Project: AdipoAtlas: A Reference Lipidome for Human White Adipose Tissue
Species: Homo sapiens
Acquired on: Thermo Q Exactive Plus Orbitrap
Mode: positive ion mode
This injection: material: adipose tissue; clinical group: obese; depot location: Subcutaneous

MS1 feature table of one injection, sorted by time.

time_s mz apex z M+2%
67 201.112 5.9e5 - -
67 265.141 5.4e5 - -
67 239.125 5.2e5 - -
68 312.202 3.0e6 1 -
68 269.136 1.3e6 - -
68 172.133 9.7e5 - -
68 224.128 6.7e5 - -
68 253.141 5.6e5 - -
68 141.000 2.9e6 - -
68 193.144 1.8e6 - -
68 141.091 1.6e6 - -
68 251.125 1.0e6 - -
68 228.179 8.3e5 - -
68 214.084 7.4e5 - -
68 255.120 7.3e5 - -
68 269.995 7.2e5 - -
68 209.115 5.9e5 - -
68 251.149 5.2e5 - -
68 207.099 5.0e5 - -
68 216.113 4.9e5 - -
68 209.117 4.8e5 - -
69 167.107 1.8e6 - -
69 267.996 1.7e6 - -
69 211.133 1.4e6 - -
69 169.086 1.3e6 - -
69 171.102 1.3e6 - -
69 173.049 8.4e5 - -
69 295.152 8.1e5 - -
69 137.096 8.1e5 - -
69 115.076 7.5e5 - -
69 123.117 6.6e5 - -
69 153.102 5.0e5 - -
69 127.076 4.8e5 - -
69 223.090 4.8e5 - -
69 267.157 2.2e6 - -
69 209.074 1.1e6 - -
69 153.091 1.1e6 - -
69 229.144 7.8e5 - -
69 112.087 7.2e5 - -
69 125.096 6.5e5 - -
